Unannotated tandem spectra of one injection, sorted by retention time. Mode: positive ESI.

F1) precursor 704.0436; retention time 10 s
645.014|13;644.009|100;622.021|7;602.023|18;84.961|5

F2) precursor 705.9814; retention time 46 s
705.983|28;645.012|14;644.010|100;602.020|12

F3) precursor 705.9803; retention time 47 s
705.979|30;645.013|10;644.010|100;602.022|21

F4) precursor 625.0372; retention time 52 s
623.032|17;622.029|100;558.017|3;540.006|10;477.989|4;475.993|2;393.971|2

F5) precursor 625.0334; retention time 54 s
623.032|17;622.029|100;558.016|4;540.006|12;477.990|4;475.995|2;455.986|2;393.971|2

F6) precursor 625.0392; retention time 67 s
623.032|18;622.029|100;558.017|4;540.006|12;477.989|4;475.994|2;393.971|2

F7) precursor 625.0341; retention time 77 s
623.032|18;622.029|100;558.016|4;540.006|11;477.990|5;475.994|2;455.988|2;393.972|2

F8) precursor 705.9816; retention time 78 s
705.981|19;685.983|8;645.012|12;644.010|100;602.026|9;562.012|5

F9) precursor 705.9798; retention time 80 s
705.979|27;646.000|4;645.007|9;644.011|100;622.044|4;602.031|11;582.027|4;84.960|4

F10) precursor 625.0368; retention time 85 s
623.031|17;622.029|100;558.016|4;540.006|12;477.990|4;475.994|2;393.971|3

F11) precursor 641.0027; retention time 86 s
602.025|100

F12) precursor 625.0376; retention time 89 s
623.032|18;622.029|100;558.016|4;540.007|11;477.989|4;475.994|2;455.987|2;393.972|2

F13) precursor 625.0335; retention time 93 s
623.032|18;622.029|100;558.016|4;540.006|12;477.990|4;475.994|2;455.988|2;393.971|3

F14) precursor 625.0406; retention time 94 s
623.032|17;622.029|100;558.016|4;540.007|11;477.989|5;475.994|3;455.989|2;393.972|3

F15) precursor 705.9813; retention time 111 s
705.981|23;645.010|19;644.009|100;622.028|4;602.026|12

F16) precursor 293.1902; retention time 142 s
202.107|100;151.040|24;147.044|7;145.050|57;143.094|11;123.115|11;102.092|30;99.043|8;95.086|7;84.082|9

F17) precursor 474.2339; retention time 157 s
474.234|41;472.231|68;471.224|77;260.112|100;206.120|34;203.058|49;201.118|26;151.039|79;137.060|46;123.115|29

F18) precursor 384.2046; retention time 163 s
384.204|100;382.195|8;331.023|7;204.098|16;166.092|9;151.038|11;150.052|9;147.044|12;145.053|8;84.080|7

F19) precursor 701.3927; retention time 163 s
701.394|100;699.361|4;644.008|22;298.176|4;285.136|4;151.038|8;136.075|5;120.082|4;86.097|4

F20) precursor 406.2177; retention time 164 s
406.218|100;404.213|8;279.132|7;243.117|8;233.070|10;211.075|7;202.108|7;151.040|6;123.045|9;102.093|10

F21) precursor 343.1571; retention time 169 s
343.153|56;271.096|100;257.081|27;256.073|31;241.084|25;240.079|34;211.075|42;177.090|22;145.065|38;137.060|100

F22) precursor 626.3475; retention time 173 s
626.348|4;624.034|28;623.032|100;622.032|4;559.019|3;542.012|3;541.010|11;478.994|3;468.250|3;394.973|3

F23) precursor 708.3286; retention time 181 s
708.328|34;615.300|8;614.295|43;613.290|100;611.275|13;467.253|13;410.198|18;397.185|11;396.182|24;151.039|28

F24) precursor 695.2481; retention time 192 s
472.149|7;471.142|19;309.110|9;277.088|6;259.097|12;193.049|7;163.039|6;152.042|10;151.039|100;137.059|18

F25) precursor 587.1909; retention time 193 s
587.193|17;466.235|22;464.218|15;463.138|16;417.132|19;339.085|16;283.098|11;175.040|36;151.039|100;137.059|13

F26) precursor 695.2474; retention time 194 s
471.142|8;309.112|11;277.089|7;259.098|12;211.057|5;193.050|4;163.039|6;152.043|10;151.039|100;137.059|21

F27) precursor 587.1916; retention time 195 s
558.015|11;429.136|15;391.119|9;321.110|17;297.112|25;257.083|9;231.065|31;199.040|12;151.039|100;137.059|42

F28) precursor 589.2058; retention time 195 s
587.192|10;463.140|13;417.132|15;321.112|14;297.113|28;283.097|11;231.066|31;175.040|12;151.039|100;137.060|33

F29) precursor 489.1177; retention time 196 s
430.329|27;383.294|6;367.073|7;366.068|27;365.066|100;338.072|18;337.073|89;322.047|20;281.047|11;151.041|8

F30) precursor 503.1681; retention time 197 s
503.168|100;501.116|4;444.310|10;349.177|5;323.128|4;291.103|4;273.223|6;151.037|18;137.061|4;89.060|7

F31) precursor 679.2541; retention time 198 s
369.136|10;341.138|14;339.123|14;326.112|11;308.106|14;283.097|16;205.085|10;151.039|100;137.060|24;133.087|14

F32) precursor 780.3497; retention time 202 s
780.346|5;636.326|7;635.314|38;634.314|100;617.305|6;616.301|12;209.102|6;208.099|35;151.037|5;147.044|13

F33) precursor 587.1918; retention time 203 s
584.161|7;558.012|6;408.153|6;407.149|21;284.100|8;283.097|34;255.101|25;195.080|4;152.043|9;151.039|100

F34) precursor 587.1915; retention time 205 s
558.015|7;408.150|5;407.147|14;283.096|24;256.104|6;255.102|21;227.106|4;152.041|13;151.040|100;137.059|4

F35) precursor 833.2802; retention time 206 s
682.248|5;681.234|18;515.171|3;497.158|4;325.109|5;293.083|3;259.095|7;153.055|7;152.043|10;151.039|100

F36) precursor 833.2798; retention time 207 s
814.268|3;813.253|6;682.237|11;681.231|20;497.158|3;259.097|7;154.056|3;153.053|12;152.042|7;151.039|100

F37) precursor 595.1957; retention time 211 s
595.190|100;345.178|13;173.022|9;151.039|78

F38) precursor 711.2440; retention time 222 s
544.279|4;481.163|5;385.106|7;369.158|3;368.155|19;367.152|81;297.114|5;152.043|9;151.039|100;137.059|9

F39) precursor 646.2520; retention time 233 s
335.127|16;333.112|11;321.111|17;303.101|6;298.116|21;297.112|100;201.090|17;187.075|15;175.074|8;137.060|18

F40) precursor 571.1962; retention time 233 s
571.193|18;525.188|19;401.138|14;388.129|13;362.116|21;311.091|10;199.075|12;175.039|21;151.039|100;137.060|68

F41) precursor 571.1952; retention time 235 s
571.193|12;526.196|14;525.188|23;389.134|17;388.129|26;362.115|40;259.097|15;175.038|17;151.039|100;137.060|54

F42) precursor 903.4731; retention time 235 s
903.478|100;622.024|5;557.176|7;204.088|5;152.041|9;151.040|30;84.044|5

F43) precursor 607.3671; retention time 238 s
607.367|100;151.038|14;95.084|3

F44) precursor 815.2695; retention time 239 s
665.236|12;596.360|11;595.349|24;499.174|18;497.160|16;327.086|31;311.090|19;259.097|11;153.054|79;151.039|100

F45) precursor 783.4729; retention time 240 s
783.471|100;392.287|4;391.283|9;374.277|5;373.277|16;356.266|3;355.263|10;309.256|5;171.138|3;151.039|3

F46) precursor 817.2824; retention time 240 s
663.221|14;662.212|21;595.352|15;539.171|11;499.170|11;498.162|17;497.159|41;259.096|11;153.054|81;151.039|100

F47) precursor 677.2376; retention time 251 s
677.237|25;526.197|32;364.131|41;337.144|64;325.108|61;319.098|26;297.111|21;293.082|44;151.039|100;137.060|45

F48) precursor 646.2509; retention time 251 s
521.195|23;347.131|16;335.128|39;333.113|34;321.112|30;297.112|100;201.091|53;187.075|49;175.075|18;137.060|40

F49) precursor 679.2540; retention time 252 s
526.195|13;525.191|18;385.134|18;364.131|40;352.161|21;351.156|100;348.147|24;159.043|17;151.039|51;137.060|58

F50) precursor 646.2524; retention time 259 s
521.196|13;347.129|17;335.127|23;333.113|26;321.113|23;298.117|19;297.112|100;201.091|47;187.074|37;137.060|29

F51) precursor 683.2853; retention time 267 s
358.134|20;357.132|100;327.159|43;312.132|17;311.127|65;233.081|77;203.107|40;151.075|53;151.039|52;137.059|32

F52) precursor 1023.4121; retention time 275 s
498.169|12;497.162|23;366.139|11;359.126|9;259.098|14;205.121|9;152.041|13;151.039|100;138.054|13;137.060|27

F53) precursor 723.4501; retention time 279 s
723.451|100;199.169|1

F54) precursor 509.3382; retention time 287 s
509.335|11;507.320|2;386.260|5;385.256|26;384.254|100;383.247|10;329.195|3;328.192|9;203.108|2;126.092|3

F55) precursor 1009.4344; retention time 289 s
1007.422|18;501.197|13;483.182|32;349.147|9;341.177|10;205.122|19;204.086|11;151.077|10;151.039|100;137.059|30

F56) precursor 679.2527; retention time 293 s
679.245|11;677.371|11;527.206|7;339.124|9;326.148|23;325.143|100;310.122|8;307.132|5;293.115|13;151.040|26

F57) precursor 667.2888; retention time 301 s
622.028|30;341.176|41;339.122|38;326.116|46;203.107|38;159.080|74;151.075|100;151.039|41;137.060|62;135.044|67

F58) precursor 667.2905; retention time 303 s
667.287|18;622.034|29;339.123|29;307.098|11;203.105|14;191.108|11;165.091|30;151.075|23;151.039|25;137.060|100

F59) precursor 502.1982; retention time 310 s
502.199|57;374.182|9;365.133|6;340.127|5;285.019|10;220.179|11;219.174|100;156.011|16;151.040|12;137.061|7

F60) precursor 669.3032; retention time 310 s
669.308|29;667.392|23;622.026|36;326.115|100;311.164|35;205.123|36;175.112|67;151.075|36;151.038|33;135.045|24

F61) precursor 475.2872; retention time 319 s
475.287|100;473.287|5;432.223|4;431.222|4;417.213|4;415.215|5;414.216|5;413.216|10;397.246|4;227.202|18

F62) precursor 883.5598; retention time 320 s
883.560|100;508.308|1;507.302|3;449.194|1;433.221|1;415.213|1;413.208|2;228.202|2;227.203|2;151.039|1

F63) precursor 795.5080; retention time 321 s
795.507|100;793.556|1;792.554|2;452.275|2;451.272|3;434.264|2;433.264|2;416.255|2;415.254|2;227.200|1

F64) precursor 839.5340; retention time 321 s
839.532|100;802.521|2;786.353|1;421.267|3;89.062|1

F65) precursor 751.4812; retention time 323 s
751.481|100;619.403|1;359.296|2

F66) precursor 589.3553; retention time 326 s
589.356|100;586.057|3;559.025|3;558.014|12;532.356|5;531.345|8;407.186|5

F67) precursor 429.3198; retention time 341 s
429.320|100;426.348|4;324.330|7;321.216|4;309.281|4;274.838|3;191.104|3;165.091|10;137.097|4;80.949|3

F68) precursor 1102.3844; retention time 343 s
661.283|3;646.012|3;645.016|17;644.011|100;643.255|3;482.370|9;481.367|39

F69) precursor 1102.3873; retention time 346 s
645.012|13;644.117|5;644.012|100;482.375|14;481.366|36;339.122|4

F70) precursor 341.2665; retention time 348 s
341.266|100;339.319|1;338.209|1;337.205|4;307.092|1;269.303|1;268.300|1;253.250|1;83.089|1;81.072|1

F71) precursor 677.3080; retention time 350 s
677.309|71;353.166|4;352.161|24;351.157|100;350.146|13;349.141|47;214.092|3;213.088|11;203.109|4;159.042|34

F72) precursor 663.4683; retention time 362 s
663.468|100;622.033|12

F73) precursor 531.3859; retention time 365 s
531.387|100

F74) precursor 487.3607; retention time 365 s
487.359|100;485.365|2;485.314|2;331.169|2;319.194|2

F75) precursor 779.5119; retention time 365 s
779.513|100;464.283|1;462.282|1;393.232|1

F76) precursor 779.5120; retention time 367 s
779.510|100;464.277|4;393.230|4

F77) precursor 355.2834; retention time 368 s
355.281|100;335.187|6;317.178|20;230.141|12;157.100|7;149.132|5

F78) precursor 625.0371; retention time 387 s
623.032|17;622.029|100;558.017|4;540.006|11;477.991|4;475.993|2;455.990|2;393.972|3

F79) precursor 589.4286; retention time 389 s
589.428|100;587.550|6;586.413|4;586.046|13;558.013|12;353.264|4;323.193|6;287.197|6

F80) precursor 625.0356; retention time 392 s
623.032|18;622.029|100;558.018|4;540.006|12;477.989|4;475.994|2;455.988|2;393.970|3

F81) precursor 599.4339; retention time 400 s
356.219|5;355.217|23;338.208|19;337.206|100;325.212|4;321.196|2;320.199|12;319.195|70

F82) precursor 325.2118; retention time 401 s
325.212|100;188.085|5;151.075|17;95.088|7

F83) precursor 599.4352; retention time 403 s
356.226|6;355.215|15;339.213|5;338.208|29;337.206|100;325.220|3;321.204|3;320.201|14;319.195|64;184.890|3

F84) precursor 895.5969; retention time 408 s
895.595|100;504.276|3;485.361|4;437.191|3;339.161|2;337.167|3;334.175|3;325.208|3

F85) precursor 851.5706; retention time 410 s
851.571|100;660.294|3;659.287|5;520.164|2;485.360|7;439.261|2;326.170|3;183.146|2

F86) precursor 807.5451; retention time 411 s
807.544|100;748.223|2;729.202|5;727.191|3;660.291|4;659.291|9;637.306|4;581.241|5;337.164|2;173.079|3

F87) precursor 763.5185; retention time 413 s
763.519|100;761.458|1;760.984|2;760.498|1;740.276|2;739.263|2;723.276|1;464.289|1;184.075|1;89.063|1

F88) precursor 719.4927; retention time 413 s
719.493|100;659.286|1;308.093|1;184.073|3

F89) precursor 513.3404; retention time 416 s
513.339|100;510.432|4;455.335|4;275.110|29;256.268|6;194.944|5;142.939|7

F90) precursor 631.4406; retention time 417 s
631.440|100;629.443|8;335.219|3;331.215|9;319.226|3;313.207|8;296.195|3;295.193|7

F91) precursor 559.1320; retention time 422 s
559.131|100;515.221|2;357.066|2;301.058|3;300.065|2;299.062|2;227.038|2;225.065|4;225.046|3;184.888|2

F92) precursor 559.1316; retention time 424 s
559.133|100;557.419|3;557.373|6;515.235|9;355.071|3;223.069|5;145.047|3;143.027|5;133.101|4

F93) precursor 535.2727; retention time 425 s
535.270|100;507.279|13;497.275|14;439.265|16;357.264|13;356.072|8;355.070|12;299.065|9;285.011|10;267.001|8

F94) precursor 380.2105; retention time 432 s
199.026|63;199.001|45;189.005|84;185.011|100;184.985|46;174.990|86;170.995|66;167.037|47;153.022|54;131.000|51

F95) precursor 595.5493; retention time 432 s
595.548|100;593.405|8;579.545|7;578.539|17;577.537|42;331.306|4;325.258|7;313.295|4;142.939|6;99.064|5

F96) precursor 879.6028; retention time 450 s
879.601|100;877.580|5;519.265|2;164.922|2

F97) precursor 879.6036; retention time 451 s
879.602|100;877.643|1;877.580|4;357.277|1;311.294|1;164.921|2

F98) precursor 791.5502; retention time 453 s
791.550|100;313.299|1

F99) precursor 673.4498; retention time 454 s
673.453|100;671.486|4;671.434|3;615.451|3;160.072|5

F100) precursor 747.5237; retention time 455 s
747.523|100;164.920|1

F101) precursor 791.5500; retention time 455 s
791.550|100;789.524|4;519.268|2;184.075|2

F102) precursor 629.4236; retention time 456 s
629.423|100;626.038|4;571.412|5;383.324|4;366.321|4;364.160|4;363.159|4;353.162|5;164.920|6;80.950|4

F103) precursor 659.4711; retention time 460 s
659.473|100;657.565|4;657.413|5;656.442|4;622.449|4;607.393|7;551.330|10;519.280|4;495.268|16;463.351|4

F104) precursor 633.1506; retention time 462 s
633.151|100;358.069|2;357.069|5;356.070|2;355.071|3;301.059|2;299.066|1;287.006|2;285.011|1;223.063|3

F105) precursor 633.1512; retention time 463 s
633.151|100;373.101|2;358.070|3;357.070|7;356.072|3;301.063|3;287.010|3;285.007|2;223.065|4;164.922|2

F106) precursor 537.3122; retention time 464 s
537.313|100;498.289|4;497.276|7;311.297|4;299.306|5;283.286|4;282.284|12;281.297|4;184.892|4;142.938|5

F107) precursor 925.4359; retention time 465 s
925.446|31;923.015|25;922.008|100;789.983|4;219.059|2

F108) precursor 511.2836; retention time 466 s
469.322|6;187.039|13;155.010|12;142.939|100;98.988|5

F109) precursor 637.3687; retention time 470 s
637.370|100;635.156|20;634.428|5;634.145|14;461.342|9;311.299|5;283.262|5;164.922|5;116.992|5;104.992|5

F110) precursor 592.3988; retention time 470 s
417.369|23;416.365|65;327.336|36;311.316|21;310.312|100;309.326|27;217.086|11;175.076|18;151.075|41;142.939|75

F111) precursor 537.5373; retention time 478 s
537.540|3;495.303|3;300.305|3;299.306|18;284.287|2;283.283|17;282.281|100;281.296|18

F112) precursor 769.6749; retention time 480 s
769.678|100;435.279|7;249.081|10;214.990|9;213.007|9;197.012|22;194.997|24;180.982|12;180.002|7;179.002|37

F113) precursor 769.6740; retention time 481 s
769.676|100;435.281|13;229.000|17;213.005|14;197.016|19;194.995|23;180.981|10;180.002|10;179.001|45;164.985|15

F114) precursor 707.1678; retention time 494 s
707.169|100;705.487|6;704.617|5;412.287|5;359.039|6;355.076|6;337.249|7;304.837|6;184.073|22;164.923|12

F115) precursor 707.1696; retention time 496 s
707.169|100;431.087|2;361.029|2;359.031|2;357.068|5;356.071|4;355.072|4;299.064|2;281.053|2;223.064|3

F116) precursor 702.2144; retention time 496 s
429.088|23;371.101|22;359.029|27;356.071|34;355.071|100;341.018|17;299.063|37;285.009|24;281.053|27;223.064|33

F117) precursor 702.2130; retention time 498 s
371.099|27;359.027|31;357.065|28;356.070|29;355.071|100;341.018|31;299.064|40;285.009|27;281.053|37;223.064|47

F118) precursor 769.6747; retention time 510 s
769.677|100;435.281|10;229.003|14;213.007|15;197.012|20;195.998|10;194.996|29;180.980|9;179.002|36;164.986|18
